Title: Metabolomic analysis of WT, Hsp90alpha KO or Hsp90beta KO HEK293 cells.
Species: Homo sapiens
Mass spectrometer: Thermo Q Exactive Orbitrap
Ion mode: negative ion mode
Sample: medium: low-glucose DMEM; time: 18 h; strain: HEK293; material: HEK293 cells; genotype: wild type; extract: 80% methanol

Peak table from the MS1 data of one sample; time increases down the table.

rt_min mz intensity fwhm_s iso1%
11.08 71.014 3.2e4 13 -
11.08 87.164 3.0e4 6 -
11.10 126.020 1.9e5 434 -
11.10 143.046 1.7e5 11 -
11.10 191.056 9.4e4 9 -
11.10 76.646 7.6e4 6 -
11.10 211.134 7.6e4 33 -
11.10 461.112 7.3e4 9 -
11.10 222.077 6.8e4 21 -
11.10 259.036 6.1e4 25 -
11.10 644.182 3.5e4 12 -
11.10 102.028 3.2e4 11 -
11.12 305.936 1.7e5 12 -
11.12 241.217 1.0e5 13 -
11.12 177.034 9.0e4 7 -
11.12 300.087 7.7e4 12 -
11.12 108.867 5.7e4 8 -
11.12 127.077 3.6e4 7 -
11.12 76.772 3.6e4 9 -
11.12 140.047 2.9e4 14 -
11.14 127.020 1.5e5 7 -
11.14 548.155 1.1e5 7 -
11.14 818.221 8.5e4 19 -
11.14 364.035 4.3e4 9 -
11.16 283.264 3.8e5 414 -
11.16 307.061 2.4e5 11 -
11.16 338.066 1.6e5 46 -
11.16 304.061 1.5e5 16 -
11.16 306.214 1.3e5 12 -
11.16 280.104 9.3e4 9 -
11.16 981.318 8.6e4 8 -
11.16 166.051 7.2e4 21 -
11.16 91.031 3.3e4 7 -
11.18 403.060 1.7e5 7 -
11.18 100.004 1.5e5 50 -
11.18 819.274 1.1e5 11 -
11.18 159.030 9.6e4 9 -
11.18 301.081 7.8e4 12 -
11.18 153.019 4.8e4 12 -
11.18 228.099 4.7e4 14 -
11.20 85.203 1.9e5 5 -
11.20 250.093 9.8e4 8 -
11.20 184.038 9.1e4 13 -
11.20 277.050 5.2e4 19 -
11.22 141.031 2.4e5 441 -
11.22 365.088 2.0e5 13 -
11.22 185.155 1.3e5 41 -
11.22 131.091 1.0e5 7 -
11.22 155.035 4.4e4 13 -
11.24 475.111 2.1e5 24 -
11.24 99.009 1.7e5 86 -
11.24 119.054 4.4e4 12 -
11.24 128.029 4.1e4 15 -
11.26 476.165 3.5e5 14 -
11.26 228.049 2.7e5 16 -
11.26 131.071 1.6e5 432 -
11.26 635.147 1.6e5 14 -
11.26 431.091 1.5e5 16 -
11.26 81.094 1.4e5 9 -
11.26 80.283 1.3e5 6 -
11.26 136.928 8.3e4 8 -
11.26 84.325 6.1e4 8 -
11.26 104.063 5.0e4 13 -
11.27 154.015 2.2e5 113 -
11.27 81.095 2.1e5 8 -
11.27 103.059 2.1e5 12 -
11.27 133.052 1.2e5 21 -
11.27 151.051 1.2e5 27 -
11.27 129.033 4.1e4 13 -
11.27 81.922 3.7e4 8 -
11.29 166.018 3.3e5 14 -
11.29 308.098 2.3e5 9 -
11.29 122.025 2.2e5 39 -
11.29 659.236 1.2e5 13 -
11.29 140.071 9.2e4 8 -
11.29 121.031 6.4e4 28 -
11.29 103.031 5.8e4 11 -
11.29 286.052 3.8e4 13 -
11.31 459.086 2.6e5 14 -
11.31 593.146 2.5e5 16 -
11.31 782.242 1.2e5 9 -
11.31 332.122 8.7e4 13 -
11.31 130.060 4.6e4 15 -
11.31 139.999 4.4e4 32 -
11.33 229.083 2.7e5 15 -
11.33 168.028 1.8e5 19 -
11.33 199.039 1.7e5 12 -
11.33 146.060 1.6e5 11 -
11.33 469.126 1.6e5 9 -
11.33 81.092 1.5e5 8 -
11.33 156.066 1.2e5 70 -
11.33 478.171 1.1e5 9 -
11.33 477.168 7.7e4 12 -
11.33 316.125 3.4e4 9 -
11.35 146.025 3.2e5 42 -
11.35 321.087 2.4e5 39 -
11.35 244.022 1.8e5 30 -
11.35 204.034 1.6e5 20 -
11.35 146.071 1.4e5 12 -
11.35 416.141 1.3e5 7 -
11.35 148.044 1.3e5 19 -
11.35 461.115 1.1e5 11 -
11.35 335.068 1.0e5 11 -
11.35 146.073 1.0e5 8 -
11.35 159.103 8.8e4 16 -
11.35 658.183 8.3e4 21 -
11.35 153.002 7.7e4 7 -
11.35 211.134 7.3e4 5 -
11.35 244.014 7.2e4 6 -
11.35 146.008 6.2e4 18 -
11.35 114.003 3.6e4 12 -
11.35 317.057 3.5e4 8 -
11.37 475.146 3.0e5 13 -
11.37 193.035 2.9e5 21 -
11.37 206.077 1.8e5 11 -
11.37 363.098 1.6e5 13 -
11.37 321.037 1.3e5 12 -
11.37 166.026 1.2e5 15 -
11.37 185.057 1.1e5 28 -
11.37 178.062 1.1e5 15 -
11.37 188.067 1.1e5 8 -
11.37 196.029 8.3e4 14 -
11.37 100.040 6.6e4 12 -
11.37 199.098 3.5e4 9 -
11.39 245.078 2.0e5 12 -
11.39 149.049 9.8e4 5 -
11.39 498.147 9.7e4 12 -
11.39 192.034 8.4e4 6 -
11.39 126.056 8.3e4 11 -
11.39 245.971 7.5e4 14 -
11.39 88.988 7.0e4 32 -
11.39 302.055 6.9e4 9 -
11.39 331.055 5.4e4 7 -
11.41 272.054 3.7e5 13 -
11.41 252.000 2.9e5 18 -
11.41 227.202 2.0e5 416 -
11.41 331.072 1.5e5 38 -
11.41 331.046 7.8e4 20 -
11.41 318.091 7.0e4 11 -
11.41 162.982 7.0e4 11 -
11.41 621.150 6.2e4 14 -
11.41 97.029 5.8e4 8 -
11.41 85.203 5.6e4 5 -
11.43 127.040 1.4e5 18 -
11.43 184.061 6.5e4 12 -
11.43 155.010 5.9e4 12 -
11.43 387.070 5.3e4 21 -
11.43 163.040 5.0e4 14 -
11.43 128.045 4.8e4 9 -
11.43 128.072 4.6e4 14 -
11.43 250.039 4.3e4 6 -
11.45 156.912 9.9e4 15 -
11.45 171.981 7.4e4 6 -
11.45 162.418 6.4e4 5 -
11.45 173.118 5.6e4 47 -
11.45 253.217 4.9e4 13 -
11.45 213.150 3.6e4 9 -
11.47 267.072 3.8e5 15 -
11.47 257.078 2.8e5 14 -
11.47 766.120 1.5e5 15 -
11.47 220.028 8.5e4 9 -
11.47 141.092 6.4e4 9 -
11.47 246.029 5.0e4 8 -
11.47 462.149 4.6e4 5 -
11.47 125.044 4.2e4 8 -
11.49 315.096 3.3e5 12 -
11.49 71.014 9.2e4 5 -
11.49 279.083 8.7e4 7 -
11.49 180.066 6.6e4 9 -
11.49 87.045 6.6e4 35 -
11.49 89.044 6.5e4 13 -
11.49 110.036 5.8e4 13 -
11.49 91.031 5.2e4 30 -
11.51 221.077 2.3e5 13 -
11.51 129.092 1.9e5 415 -
11.51 132.039 1.1e5 7 -
11.51 461.096 1.0e5 7 -
11.51 169.026 5.6e4 32 -
11.51 426.035 5.4e4 20 -
11.51 152.996 5.2e4 32 -
11.51 138.056 3.2e4 8 -
11.53 153.031 3.5e5 431 -
11.53 133.027 2.4e5 13 -
11.53 241.012 1.6e5 14 -
11.53 136.040 1.3e5 50 -
11.53 187.098 1.2e5 50 -
11.53 327.097 1.0e5 7 -
11.53 497.093 9.6e4 12 -
11.53 90.527 9.1e4 7 -
11.53 274.175 8.8e4 5 -
11.53 210.311 8.6e4 5 -
11.53 149.024 8.3e4 15 -
11.53 385.059 8.3e4 12 -
11.53 251.148 3.6e4 13 -
11.55 287.050 3.2e5 8 -
11.55 102.020 2.4e5 386 -
11.55 450.173 1.7e5 15 -
11.55 139.015 1.5e5 52 -
11.55 78.959 1.4e5 12 -
11.55 284.267 1.0e5 19 -
11.55 511.124 8.4e4 33 -
11.57 247.032 3.8e5 14 -
11.57 239.061 3.0e5 19 -
11.57 95.976 1.8e5 23 -
11.57 283.105 1.7e5 12 -
11.57 312.094 1.7e5 11 -
11.57 179.045 1.6e5 14 -
11.57 257.176 1.6e5 407 -
11.57 159.030 1.6e5 26 -
11.57 337.063 1.2e5 25 -
11.57 71.014 1.0e5 6 -
11.57 259.057 9.8e4 11 -
11.57 214.033 8.4e4 11 -
11.57 367.105 7.8e4 17 -
11.57 162.031 7.5e4 9 -
11.57 140.994 7.5e4 9 -
11.57 102.079 7.4e4 7 -
11.57 237.125 7.3e4 8 -
11.57 300.086 7.0e4 11 -
11.57 75.604 6.6e4 6 -
11.57 483.078 4.1e4 8 -
11.57 364.517 3.7e4 6 -
11.57 305.069 3.3e4 11 -
11.57 221.053 3.3e4 6 -
11.59 326.109 3.0e5 15 -
11.59 253.050 2.6e5 11 -
11.59 189.989 2.2e5 14 -
11.59 266.005 1.5e5 11 -
11.59 142.020 1.3e5 38 -
11.59 129.031 1.1e5 34 -
11.59 232.060 9.3e4 8 -
11.59 213.017 8.2e4 13 -
11.59 206.011 7.6e4 10 -
11.59 260.980 4.7e4 17 -
11.59 440.051 3.5e4 7 -
11.59 84.116 3.4e4 6 -
11.61 99.009 2.3e5 17 -
11.61 115.076 2.2e5 413 -
11.61 206.001 1.7e5 25 -
11.61 278.981 9.8e4 11 -
11.61 175.047 9.6e4 10 -
11.61 276.040 7.7e4 11 -
11.61 320.055 7.3e4 13 -
11.61 117.075 4.8e4 62 -
11.61 168.788 3.6e4 7 -
11.61 140.046 3.2e4 12 -
11.63 171.103 2.4e5 418 -
11.63 216.013 1.7e5 54 -
11.63 256.236 1.4e5 52 -
11.63 187.072 1.1e5 14 -
11.63 94.972 1.1e5 54 -
11.63 189.053 1.1e5 12 -
11.63 422.143 1.0e5 9 -
11.63 245.097 9.6e4 13 -
11.63 280.020 9.5e4 7 -
11.63 436.157 8.0e4 6 -
11.63 185.076 7.8e4 20 -
11.63 132.071 6.5e4 8 -
11.63 323.047 6.2e4 9 -
11.63 72.989 5.0e4 8 -
11.65 125.024 2.0e5 25 -
11.65 165.019 1.5e5 27 -
11.65 179.035 1.4e5 19 -
11.65 219.034 1.2e5 16 -
11.65 162.049 1.0e5 18 -
11.65 234.158 8.4e4 15 -
11.65 191.986 8.0e4 13 -
11.65 258.982 6.8e4 12 -
11.65 335.236 4.0e4 7 -
11.65 280.036 3.7e4 7 -
11.65 328.116 3.4e4 7 -
11.67 468.129 2.8e5 16 -
11.67 269.089 2.4e5 16 -
11.67 277.033 1.9e5 12 -
11.67 357.091 9.4e4 8 -
11.67 127.001 9.3e4 20 -
11.67 246.015 7.8e4 6 -
11.67 138.031 6.8e4 56 -
11.67 192.959 6.2e4 21 -
11.67 262.070 4.4e4 8 -
11.69 143.071 3.3e5 425 -
11.69 116.973 2.0e5 17 -
11.69 179.014 1.9e5 58 -
11.69 192.070 1.1e5 11 -
11.69 123.009 1.0e5 38 -
11.69 306.050 9.3e4 10 -
11.69 239.054 9.1e4 6 -
11.69 92.928 9.1e4 11 -
11.69 329.062 8.6e4 5 -
11.69 331.000 8.3e4 16 -
11.69 118.970 7.7e4 11 -
11.69 404.053 7.7e4 23 -
11.69 94.925 7.3e4 11 -
11.69 300.040 4.7e4 10 -
11.69 183.041 3.5e4 26 -
11.69 179.041 3.4e4 8 -
11.71 144.030 3.8e5 16 -
11.71 201.025 2.1e5 48 -
11.71 247.039 9.7e4 11 -
11.71 238.059 8.1e4 13 -
11.71 176.056 6.5e4 20 -
11.71 157.025 6.1e4 22 -
11.71 139.040 5.9e4 28 -
11.71 278.088 2.9e4 10 -
11.73 266.088 1.3e5 13 -
11.73 270.102 1.3e5 26 -
11.73 163.052 1.2e5 11 -
11.73 116.929 1.2e5 11 -
11.73 123.020 9.4e4 50 -
11.73 112.015 9.3e4 52 -
11.73 259.036 8.8e4 13 -
11.73 469.132 7.9e4 8 -
11.73 239.129 7.3e4 60 -
11.73 313.116 7.1e4 11 -
11.73 128.040 5.2e4 13 -
11.73 206.057 4.6e4 18 -
11.75 204.051 1.1e5 10 -
11.75 242.052 1.0e5 19 -
11.75 390.095 9.8e4 8 -
11.75 139.017 7.6e4 20 -
11.75 158.127 7.3e4 18 -
11.75 99.045 7.0e4 20 -
11.75 145.014 5.7e4 24 -
11.75 135.945 4.6e4 39 -
11.77 275.125 2.4e5 10 -
11.77 321.069 1.4e5 8 -
11.77 550.126 1.4e5 7 -
11.77 279.019 9.6e4 7 -
11.77 173.045 8.8e4 13 -
11.77 354.080 8.3e4 8 -
11.77 333.052 7.5e4 5 -
11.77 141.056 7.3e4 20 -
11.77 143.046 6.9e4 20 -
11.77 184.061 5.9e4 35 -
11.77 213.149 5.7e4 26 -
11.77 239.051 4.9e4 16 -
11.77 144.111 4.8e4 18 -
11.77 263.035 4.6e4 28 -
11.77 113.061 4.5e4 23 -
11.79 404.126 1.5e5 10 -
11.79 200.056 1.3e5 14 -
11.79 363.080 1.3e5 7 -
11.79 487.092 1.1e5 6 -
11.79 412.078 9.8e4 10 -
11.79 307.054 8.7e4 10 -
11.79 360.070 7.1e4 5 -
11.79 341.019 6.5e4 5 -
11.79 522.116 5.2e4 5 -
11.79 97.029 4.5e4 17 -
11.79 177.031 4.1e4 7 -
11.79 244.985 4.1e4 19 -
11.79 119.025 3.5e4 6 -
11.81 465.109 3.6e5 7 22
11.81 319.037 2.9e5 8 -
11.81 401.015 2.3e5 16 -
11.81 175.025 2.0e5 11 -
11.81 134.028 1.7e5 12 -
11.81 418.066 1.4e5 6 -
11.81 478.090 1.2e5 8 -
11.81 611.150 8.7e4 12 -
11.81 626.199 7.2e4 5 -
11.81 113.989 7.0e4 49 -
11.81 362.079 6.9e4 7 -
11.81 204.070 6.3e4 7 -
11.81 415.056 6.2e4 5 -
11.81 260.125 4.6e4 14 -
11.81 103.031 4.2e4 13 -
11.81 177.092 4.1e4 25 -
11.81 231.006 3.7e4 7 -
11.83 481.101 2.4e5 8 -
11.83 140.012 2.3e5 17 -
11.83 337.001 1.5e5 16 -
11.83 155.071 1.2e5 36 -
11.83 234.029 7.9e4 7 -
11.83 351.070 6.0e4 12 -
11.83 120.012 5.9e4 8 -
11.83 162.023 5.7e4 16 -
11.83 404.025 4.8e4 6 -
11.83 199.098 4.3e4 14 -
11.83 200.174 4.3e4 7 -
11.83 142.015 3.7e4 14 -
11.83 181.025 3.2e4 18 -
11.85 454.078 2.7e5 6 -
11.85 349.040 2.5e5 7 -
11.85 346.030 2.3e5 7 -
11.85 222.059 1.4e5 12 -
11.85 71.014 7.8e4 22 -
11.85 274.141 7.1e4 11 -
11.85 448.088 6.8e4 13 -
11.85 152.047 6.5e4 35 -
11.85 176.021 6.2e4 7 -
11.85 114.936 4.9e4 37 -
11.85 163.015 4.4e4 16 -
11.85 189.030 4.4e4 17 -
11.85 119.039 4.4e4 7 -
11.85 399.093 4.4e4 6 -
11.85 172.062 4.2e4 14 -
11.85 271.993 4.1e4 7 -
11.87 517.112 2.6e5 14 20
11.87 382.042 2.3e5 10 -
